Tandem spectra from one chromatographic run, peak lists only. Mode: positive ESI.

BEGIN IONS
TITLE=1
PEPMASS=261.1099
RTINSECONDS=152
121.102 47
160.094 77
214.111 52
219.049 71
244.112 100
END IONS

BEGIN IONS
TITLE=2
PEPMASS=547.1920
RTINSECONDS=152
185.049 3
215.051 3
228.121 3
230.017 3
233.076 21
247.044 3
287.043 3
337.103 100
338.060 7
338.105 22
339.058 2
365.137 4
526.989 3
544.274 3
END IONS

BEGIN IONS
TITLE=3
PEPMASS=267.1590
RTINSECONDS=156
99.048 40
178.057 40
185.105 68
187.074 32
189.017 34
213.101 48
231.144 42
234.973 53
238.086 37
249.110 31
249.135 59
250.064 33
250.114 38
265.113 100
END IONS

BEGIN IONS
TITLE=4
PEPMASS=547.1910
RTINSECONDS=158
181.044 5
214.098 5
231.042 5
233.078 18
241.144 5
277.092 4
328.134 4
337.108 100
338.106 14
339.117 5
365.135 7
371.165 6
372.145 6
430.039 5
END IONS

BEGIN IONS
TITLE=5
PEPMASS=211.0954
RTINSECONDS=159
89.064 22
105.010 6
105.035 62
119.088 22
123.045 24
135.110 14
136.079 7
148.986 17
149.061 100
150.065 57
151.063 12
165.136 17
193.040 18
211.093 66
END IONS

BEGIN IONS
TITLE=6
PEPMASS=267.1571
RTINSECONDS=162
159.081 5
171.090 5
173.054 6
174.035 5
189.048 6
199.067 5
206.021 5
209.125 5
221.108 7
231.122 5
249.113 92
250.118 14
265.144 6
267.156 100
END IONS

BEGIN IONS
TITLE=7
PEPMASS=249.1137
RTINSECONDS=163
93.067 7
104.034 6
108.848 13
159.072 12
167.051 16
187.079 14
191.065 14
205.062 19
215.018 15
218.114 16
218.155 6
230.134 10
231.096 22
249.116 100
END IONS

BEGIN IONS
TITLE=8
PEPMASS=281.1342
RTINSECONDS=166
81.029 9
147.077 12
157.093 7
181.094 5
195.112 7
209.072 5
217.114 4
245.137 8
245.227 5
247.165 8
253.090 7
261.108 5
265.225 7
281.138 100
END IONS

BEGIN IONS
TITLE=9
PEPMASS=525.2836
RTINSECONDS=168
153.050 22
153.127 23
163.074 21
184.133 19
193.100 26
233.074 27
265.105 24
267.139 27
281.098 23
281.131 27
282.131 25
283.153 37
337.107 51
525.280 100
END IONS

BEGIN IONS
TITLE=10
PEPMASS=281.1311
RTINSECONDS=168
99.082 32
105.009 20
139.026 17
165.032 21
197.003 17
223.099 20
247.066 17
247.129 18
261.111 13
263.247 17
265.137 13
265.151 23
279.152 21
281.135 100
END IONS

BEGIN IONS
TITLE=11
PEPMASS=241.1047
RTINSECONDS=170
110.068 10
125.106 12
143.107 8
155.034 8
163.044 7
164.081 8
189.094 19
195.101 7
197.118 8
205.092 10
207.084 11
207.130 11
223.113 8
241.101 100
END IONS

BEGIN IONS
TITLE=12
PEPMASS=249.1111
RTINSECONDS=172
129.057 6
159.081 23
161.056 11
170.068 6
171.070 9
189.059 9
190.067 9
198.063 7
199.068 8
203.063 8
219.094 7
221.083 13
226.049 8
249.109 100
END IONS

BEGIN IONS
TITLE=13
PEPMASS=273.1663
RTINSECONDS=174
98.976 12
105.030 9
157.094 10
195.099 6
215.027 9
224.865 4
224.886 4
237.102 11
239.126 10
256.163 10
273.165 100
END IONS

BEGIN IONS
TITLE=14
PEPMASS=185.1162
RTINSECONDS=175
94.066 10
109.107 9
110.110 4
112.110 11
166.085 6
167.088 11
185.114 100
END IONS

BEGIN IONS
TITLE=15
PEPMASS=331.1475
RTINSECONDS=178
105.038 28
149.059 100
150.063 69
158.109 33
181.076 27
189.088 66
212.071 32
239.227 27
249.149 35
260.127 33
297.073 28
311.212 33
329.089 31
329.141 39
END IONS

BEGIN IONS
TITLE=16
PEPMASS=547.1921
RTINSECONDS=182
181.053 3
233.040 3
233.079 17
234.070 4
234.089 3
309.171 4
321.091 5
337.013 4
337.102 100
338.055 7
338.108 23
339.105 4
346.198 3
544.247 3
END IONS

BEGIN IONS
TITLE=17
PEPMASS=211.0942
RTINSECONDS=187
98.985 6
105.032 15
107.036 3
119.084 2
123.022 2
135.114 2
149.060 37
150.067 8
152.166 2
153.090 2
155.025 3
171.060 2
193.099 2
211.092 100
END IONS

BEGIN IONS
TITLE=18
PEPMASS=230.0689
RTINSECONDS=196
105.033 100
106.036 20
107.039 9
145.011 14
150.064 58
160.989 29
163.025 10
179.000 13
197.008 35
213.107 8
214.987 12
215.025 56
225.069 12
230.071 46
END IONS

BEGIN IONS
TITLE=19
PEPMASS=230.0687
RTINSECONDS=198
100.994 15
105.033 100
106.040 18
145.017 21
149.056 15
150.062 27
163.027 32
178.997 35
197.014 39
198.011 21
207.059 14
212.079 23
215.018 68
216.021 13
END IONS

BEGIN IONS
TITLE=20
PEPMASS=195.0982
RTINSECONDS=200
96.080 5
121.101 5
137.097 3
145.000 3
149.102 4
167.091 3
195.097 100
END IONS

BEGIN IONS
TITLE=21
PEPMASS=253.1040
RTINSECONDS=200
99.047 9
163.063 6
199.041 8
206.112 8
226.049 8
229.043 7
234.118 8
235.158 5
235.203 6
247.060 8
247.097 9
253.101 100
END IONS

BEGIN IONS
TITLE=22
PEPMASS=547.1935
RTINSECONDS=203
233.079 13
337.102 100
338.107 21
339.108 2
END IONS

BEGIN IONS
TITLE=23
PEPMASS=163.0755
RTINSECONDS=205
105.033 100
163.078 57
END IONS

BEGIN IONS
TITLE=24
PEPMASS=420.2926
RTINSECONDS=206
160.126 27
211.096 61
211.131 36
217.123 26
223.094 26
229.079 40
230.154 29
233.077 40
237.074 32
245.101 28
297.083 29
306.195 48
315.196 29
420.297 100
END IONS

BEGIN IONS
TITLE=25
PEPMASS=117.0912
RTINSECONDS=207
89.060 33
117.091 100
END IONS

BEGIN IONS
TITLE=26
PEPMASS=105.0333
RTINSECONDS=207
105.034 96
105.071 100
END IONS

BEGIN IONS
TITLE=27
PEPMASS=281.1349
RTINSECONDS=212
93.075 56
107.045 47
155.072 42
155.119 40
179.007 41
194.131 47
229.075 44
239.068 41
263.175 51
263.217 68
264.179 44
279.156 56
279.230 100
281.138 44
END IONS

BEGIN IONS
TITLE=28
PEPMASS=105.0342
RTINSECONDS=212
105.008 13
105.034 100
105.070 13
END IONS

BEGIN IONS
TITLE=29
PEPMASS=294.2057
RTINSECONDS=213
127.075 89
139.067 76
149.059 81
155.048 75
161.098 100
161.995 85
163.079 75
189.105 99
231.026 71
233.083 81
233.153 81
257.165 77
275.200 91
277.228 91
END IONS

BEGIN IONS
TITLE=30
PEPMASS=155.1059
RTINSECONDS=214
93.066 19
95.064 9
95.088 20
96.032 11
105.034 13
109.060 7
109.098 30
110.096 9
110.109 8
113.094 11
119.087 16
131.971 10
137.088 30
155.105 100
END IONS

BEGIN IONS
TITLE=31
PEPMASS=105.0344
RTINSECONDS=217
105.034 100
105.527 11
END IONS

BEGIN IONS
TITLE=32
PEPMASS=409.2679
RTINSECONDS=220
208.079 8
219.148 33
231.099 8
237.158 95
238.161 9
249.107 9
251.115 23
301.205 7
333.195 8
367.035 9
373.184 9
407.158 23
407.201 38
409.266 100
END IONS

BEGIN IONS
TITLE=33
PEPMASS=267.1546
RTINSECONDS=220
141.089 10
159.122 14
165.130 16
167.110 17
176.146 12
197.048 13
200.065 9
215.010 9
229.028 12
235.064 12
249.145 9
251.243 13
264.049 10
267.152 100
END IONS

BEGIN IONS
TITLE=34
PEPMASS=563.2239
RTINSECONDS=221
97.063 4
175.153 4
233.040 5
233.074 5
234.071 5
249.108 32
337.043 7
337.104 100
338.108 23
365.144 7
388.097 4
407.013 5
505.261 4
521.259 4
END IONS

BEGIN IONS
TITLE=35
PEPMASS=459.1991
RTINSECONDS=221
97.104 14
113.030 16
135.056 16
190.116 16
233.033 36
233.076 100
234.083 37
248.076 16
249.110 86
251.114 14
276.193 14
293.197 14
443.259 16
457.132 22
END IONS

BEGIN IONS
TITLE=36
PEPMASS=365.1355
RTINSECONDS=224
75.065 2
101.062 2
182.052 2
193.091 2
195.095 24
217.136 2
243.092 2
253.078 2
293.194 2
334.242 3
339.234 2
346.215 2
363.154 2
365.136 100
END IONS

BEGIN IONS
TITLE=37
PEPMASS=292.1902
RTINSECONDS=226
105.077 16
117.092 25
119.085 18
147.085 17
149.013 15
213.100 14
232.174 32
239.135 23
255.193 16
273.177 15
274.217 16
275.184 16
290.206 16
292.187 100
END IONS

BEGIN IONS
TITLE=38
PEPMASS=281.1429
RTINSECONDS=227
146.098 59
149.130 53
155.096 51
165.150 77
179.139 59
180.118 74
181.154 52
211.020 53
211.077 85
215.034 58
221.228 53
224.182 74
245.122 100
265.229 56
END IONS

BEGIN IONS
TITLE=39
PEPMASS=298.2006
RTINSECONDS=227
104.032 64
109.062 47
118.050 58
164.077 64
170.080 55
178.983 47
198.065 48
207.126 49
211.076 100
222.158 58
233.105 47
263.158 53
263.194 47
278.176 49
END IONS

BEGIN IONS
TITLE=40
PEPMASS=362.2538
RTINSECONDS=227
83.085 33
163.071 48
172.134 31
173.121 36
179.071 24
181.048 24
187.126 65
196.119 24
196.136 33
214.147 24
244.135 33
244.162 32
333.110 46
362.255 100
END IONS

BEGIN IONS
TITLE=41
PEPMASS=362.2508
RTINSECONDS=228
109.084 24
121.052 26
130.039 24
134.067 24
163.078 100
169.028 27
172.129 36
185.113 23
196.128 39
214.148 29
215.148 31
244.087 23
244.150 51
329.111 24
END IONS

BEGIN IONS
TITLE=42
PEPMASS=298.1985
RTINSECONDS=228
99.029 12
123.106 12
153.084 12
165.049 12
181.105 12
183.092 21
189.117 12
210.169 15
215.006 12
221.083 15
261.143 14
279.228 24
296.200 13
298.197 100
END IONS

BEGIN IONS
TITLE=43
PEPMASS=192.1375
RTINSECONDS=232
122.104 100
END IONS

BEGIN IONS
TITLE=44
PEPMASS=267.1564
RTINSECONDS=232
93.071 11
113.098 11
131.091 10
159.086 6
185.117 11
207.063 4
207.142 8
221.073 9
237.117 8
244.116 13
245.022 9
249.087 8
265.170 5
267.155 100
END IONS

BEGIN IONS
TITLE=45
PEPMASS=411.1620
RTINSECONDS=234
132.090 9
149.096 9
151.113 8
166.078 9
213.135 9
251.090 8
253.094 8
291.115 10
351.148 23
352.099 9
394.291 8
409.216 16
409.266 17
411.167 100
END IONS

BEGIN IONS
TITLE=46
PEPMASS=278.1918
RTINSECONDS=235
91.012 27
92.055 26
99.046 27
124.083 21
163.034 18
234.100 26
234.124 100
235.111 19
235.133 25
243.167 17
249.139 27
253.070 18
256.141 22
261.230 18
END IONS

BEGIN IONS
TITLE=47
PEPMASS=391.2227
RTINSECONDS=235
111.078 18
125.096 17
203.133 16
231.126 33
233.077 19
241.124 15
245.101 15
245.138 23
248.169 12
355.209 37
373.226 100
374.192 19
374.229 29
389.186 26
END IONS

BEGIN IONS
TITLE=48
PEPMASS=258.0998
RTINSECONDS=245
105.032 53
117.095 16
124.109 16
133.015 20
160.991 54
163.076 39
164.078 56
178.997 26
197.012 100
215.025 82
216.015 16
240.133 30
240.195 38
258.102 71
END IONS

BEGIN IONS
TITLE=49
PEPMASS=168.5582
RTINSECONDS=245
105.032 100
109.107 16
END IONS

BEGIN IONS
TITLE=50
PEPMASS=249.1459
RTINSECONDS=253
175.139 6
180.070 6
189.056 8
225.081 9
230.151 2
233.040 5
249.143 100
END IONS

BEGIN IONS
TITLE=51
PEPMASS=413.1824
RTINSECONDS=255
125.096 20
149.058 100
175.116 44
193.086 78
203.080 27
272.198 21
293.208 23
295.139 35
307.112 25
355.181 29
394.181 22
398.329 43
411.159 23
411.243 21
END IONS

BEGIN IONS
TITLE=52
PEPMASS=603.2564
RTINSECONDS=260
107.034 6
107.049 4
189.133 10
243.099 8
259.088 4
261.110 43
262.102 8
283.168 52
284.126 4
284.166 11
337.104 13
365.133 100
366.101 4
366.139 21
END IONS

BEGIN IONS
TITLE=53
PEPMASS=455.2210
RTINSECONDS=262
97.104 14
119.079 15
189.141 15
215.133 13
239.206 15
241.046 12
241.116 13
256.189 12
267.125 17
303.077 14
453.214 14
453.245 16
453.285 13
455.219 100
END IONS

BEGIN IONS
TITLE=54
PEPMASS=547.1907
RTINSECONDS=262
183.107 3
233.072 18
255.078 3
261.112 7
307.160 4
316.127 3
335.170 3
336.176 3
336.981 3
337.101 100
338.110 23
339.098 3
529.285 3
545.266 4
END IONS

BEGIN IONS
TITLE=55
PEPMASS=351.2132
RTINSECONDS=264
111.119 3
128.080 3
155.098 3
161.088 3
165.093 3
213.048 3
290.104 3
297.188 3
306.154 3
317.218 3
332.193 4
333.227 3
349.194 13
351.211 100
END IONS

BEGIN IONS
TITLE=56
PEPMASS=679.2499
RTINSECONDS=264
95.054 3
335.185 5
337.102 49
338.105 9
349.197 8
351.210 30
352.214 8
353.226 14
354.226 4
365.069 6
365.133 100
366.136 23
367.136 5
367.181 3
END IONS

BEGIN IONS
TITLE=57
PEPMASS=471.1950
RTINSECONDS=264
87.037 4
130.140 4
166.075 3
192.077 3
203.150 3
233.076 31
248.066 3
261.110 100
262.112 16
271.102 5
353.245 3
428.307 3
469.246 4
469.291 5
END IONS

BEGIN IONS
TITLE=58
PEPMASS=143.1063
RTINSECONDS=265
97.104 8
143.107 100
END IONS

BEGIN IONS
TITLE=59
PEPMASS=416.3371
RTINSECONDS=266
97.090 15
130.082 14
130.126 23
139.106 14
227.122 21
233.143 13
255.125 14
284.229 13
302.232 46
311.220 15
387.216 19
398.252 19
401.252 30
416.332 100
END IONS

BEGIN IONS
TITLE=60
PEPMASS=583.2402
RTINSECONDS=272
155.093 7
157.107 6
201.123 8
221.122 6
267.140 7
337.078 7
343.162 8
403.188 9
404.165 7
463.196 26
523.215 25
524.230 10
581.368 7
583.234 100
END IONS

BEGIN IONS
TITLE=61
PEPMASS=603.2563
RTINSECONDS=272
227.134 6
243.120 5
245.121 6
259.085 7
261.108 38
263.109 5
319.102 4
337.106 8
365.019 6
365.134 100
366.139 37
367.114 5
401.217 5
410.259 5
END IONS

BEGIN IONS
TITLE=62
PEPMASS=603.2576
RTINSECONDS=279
247.111 4
259.101 4
261.109 63
289.150 4
337.107 10
347.166 4
364.207 7
364.978 4
365.135 100
366.137 24
367.108 4
367.147 10
367.204 7
601.380 6
END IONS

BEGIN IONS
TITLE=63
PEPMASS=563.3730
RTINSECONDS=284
193.075 5
227.122 9
233.076 5
261.110 4
262.114 5
351.194 8
354.126 4
365.196 6
373.192 4
544.276 5
561.268 5
561.306 6
561.340 7
563.374 100
END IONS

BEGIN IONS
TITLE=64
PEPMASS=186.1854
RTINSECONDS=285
95.092 52
116.127 28
120.120 30
130.124 93
167.090 100
167.113 82
END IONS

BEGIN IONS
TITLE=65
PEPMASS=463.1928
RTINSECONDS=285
168.058 7
169.064 9
170.082 19
209.058 5
227.130 7
233.057 6
272.959 6
347.110 6
364.215 6
424.235 6
447.153 6
448.318 5
461.240 15
463.190 100
END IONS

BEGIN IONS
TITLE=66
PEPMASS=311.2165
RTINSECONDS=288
95.087 59
99.043 81
111.078 59
125.090 68
125.129 59
165.092 73
181.057 56
211.113 72
223.133 59
278.120 60
291.184 72
293.201 93
309.159 100
309.206 80
END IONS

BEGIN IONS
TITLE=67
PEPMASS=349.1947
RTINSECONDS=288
83.087 15
149.056 12
181.049 19
202.133 12
213.011 12
235.137 16
263.128 12
277.149 16
287.124 16
297.240 12
304.062 14
347.151 28
347.189 48
349.194 100
END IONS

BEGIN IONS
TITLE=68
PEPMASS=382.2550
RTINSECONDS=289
99.085 13
130.044 31
135.118 12
148.061 100
150.069 12
161.146 13
168.129 12
212.101 14
235.201 13
347.223 18
363.250 15
364.236 20
365.250 13
382.251 60
END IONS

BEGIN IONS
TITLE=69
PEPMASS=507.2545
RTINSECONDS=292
105.037 6
123.037 7
127.115 6
261.110 100
262.103 16
263.063 6
266.127 7
267.154 26
269.143 6
435.252 6
444.235 6
450.486 6
455.291 6
505.283 14
END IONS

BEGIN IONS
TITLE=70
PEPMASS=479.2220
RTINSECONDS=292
183.104 10
193.120 12
233.077 100
249.174 11
267.153 13
269.139 17
277.203 10
297.265 9
357.197 10
379.149 10
463.143 11
477.255 27
477.286 15
477.328 13
END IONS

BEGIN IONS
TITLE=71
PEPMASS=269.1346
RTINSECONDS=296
99.083 38
127.107 44
135.121 43
137.136 36
141.056 34
149.123 55
156.107 57
159.116 54
177.124 100
213.144 52
233.148 35
250.155 66
251.188 44
267.151 71
END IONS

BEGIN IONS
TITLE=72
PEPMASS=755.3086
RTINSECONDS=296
195.122 5
253.160 6
313.179 5
335.160 4
455.203 5
515.233 5
575.246 10
635.209 4
635.262 13
636.262 5
695.269 16
696.286 10
753.386 4
755.306 100
END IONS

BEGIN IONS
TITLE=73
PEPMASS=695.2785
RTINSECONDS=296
255.132 55
335.208 53
337.108 63
351.217 92
355.198 84
365.127 81
381.193 64
382.155 52
383.209 50
635.200 48
635.266 100
636.250 64
693.328 60
693.432 45
END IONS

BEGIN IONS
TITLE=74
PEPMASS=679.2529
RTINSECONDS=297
335.203 3
336.978 2
337.103 51
338.107 10
339.109 4
363.216 2
364.943 2
365.137 100
365.234 5
366.138 29
367.124 3
367.195 3
385.194 3
677.446 3
END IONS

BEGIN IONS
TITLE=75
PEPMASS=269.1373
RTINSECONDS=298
139.076 9
153.090 8
155.113 9
163.078 9
189.123 12
205.198 9
215.166 10
223.128 9
227.194 8
229.218 12
251.140 10
252.212 9
267.140 13
269.136 100
END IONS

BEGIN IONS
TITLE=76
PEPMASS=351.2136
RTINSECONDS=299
95.085 12
124.039 11
136.108 14
163.139 12
201.091 15
216.181 12
260.212 11
272.166 11
279.234 11
293.222 11
312.085 11
331.149 12
349.201 58
351.210 100
END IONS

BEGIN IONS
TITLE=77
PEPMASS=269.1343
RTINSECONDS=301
151.115 13
154.054 11
155.078 15
196.093 7
229.216 10
231.067 10
245.106 10
251.160 8
251.207 13
257.085 8
267.137 6
267.166 7
267.189 8
269.134 100
END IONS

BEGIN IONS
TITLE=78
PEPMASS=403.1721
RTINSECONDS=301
119.082 10
174.077 9
189.140 8
227.124 9
243.113 12
251.182 8
303.073 8
323.711 9
351.255 11
384.254 10
385.282 12
401.174 13
401.216 9
403.171 100
END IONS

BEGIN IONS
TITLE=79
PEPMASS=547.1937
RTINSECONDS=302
233.077 17
245.137 5
277.222 5
307.096 5
335.220 4
336.980 3
337.062 21
337.103 100
338.105 14
339.100 3
369.222 5
387.241 4
529.336 4
545.293 3
END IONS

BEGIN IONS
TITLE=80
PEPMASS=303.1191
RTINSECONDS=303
99.080 15
121.098 14
165.134 15
189.097 12
193.971 15
215.019 14
217.061 19
228.065 14
241.099 18
243.057 17
245.109 14
297.140 17
301.144 15
303.120 100
END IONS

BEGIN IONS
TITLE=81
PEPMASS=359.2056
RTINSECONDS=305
105.034 14
147.047 8
163.076 100
163.123 7
164.079 9
167.108 8
179.071 32
191.072 21
201.116 10
219.113 8
241.136 7
265.202 7
295.216 7
321.237 11
END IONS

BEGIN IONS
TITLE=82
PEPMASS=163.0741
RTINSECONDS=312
105.034 27
163.074 100
END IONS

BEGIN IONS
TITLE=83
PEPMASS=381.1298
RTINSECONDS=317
98.985 13
158.101 2
169.124 3
173.114 2
191.006 2
211.098 3
247.232 2
265.192 2
265.248 22
266.260 7
315.090 3
379.201 4
379.234 3
381.125 100
END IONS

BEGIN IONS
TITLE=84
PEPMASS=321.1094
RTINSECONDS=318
111.068 6
113.063 6
118.079 7
193.181 5
217.123 6
258.197 5
282.253 5
283.287 8
301.237 7
311.105 9
319.189 7
319.223 6
319.311 8
321.111 100
END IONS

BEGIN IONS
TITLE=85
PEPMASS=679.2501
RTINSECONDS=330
337.103 59
338.109 11
365.133 100
365.211 2
366.138 17
367.125 2
677.426 3
END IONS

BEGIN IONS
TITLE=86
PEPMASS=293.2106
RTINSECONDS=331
95.055 4
111.122 6
161.135 8
165.109 4
169.124 4
180.103 6
190.121 4
195.134 4
237.158 4
247.075 4
259.182 4
275.194 10
277.212 15
293.207 100
END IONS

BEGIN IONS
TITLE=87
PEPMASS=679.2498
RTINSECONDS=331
251.127 2
337.103 60
337.238 3
338.108 13
363.135 2
365.042 4
365.137 100
366.139 29
367.137 5
367.195 4
END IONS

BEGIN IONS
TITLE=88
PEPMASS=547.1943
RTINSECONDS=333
121.066 3
233.079 23
234.088 5
307.186 3
307.209 3
335.127 4
337.104 100
338.103 23
339.109 8
353.177 3
470.182 3
544.290 3
545.173 11
545.313 19
END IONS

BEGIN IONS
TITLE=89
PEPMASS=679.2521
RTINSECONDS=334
149.056 2
337.104 44
337.231 2
338.100 7
339.247 4
353.096 3
363.174 3
365.136 100
365.223 5
366.141 20
367.143 2
367.186 2
367.214 3
END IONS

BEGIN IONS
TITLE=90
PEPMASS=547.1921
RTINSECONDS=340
233.079 19
317.219 4
333.198 5
337.002 5
337.055 14
337.104 100
337.186 6
337.239 5
338.104 22
545.161 14
545.198 8
545.268 5
545.334 16
545.370 18
END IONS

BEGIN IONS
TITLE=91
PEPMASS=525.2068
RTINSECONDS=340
91.084 7
157.077 13
245.221 7
251.121 10
253.098 8
253.139 31
261.106 9
293.187 7
295.223 10
297.245 8
305.102 10
409.114 7
523.337 13
525.208 100
END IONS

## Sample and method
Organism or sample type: Homo sapiens
MS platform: maXis
Clinical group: deceased
Extract: 80% methanol
Treatment: decomposition of donor body outdoors
Method: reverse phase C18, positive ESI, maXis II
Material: skin swab
Dataset: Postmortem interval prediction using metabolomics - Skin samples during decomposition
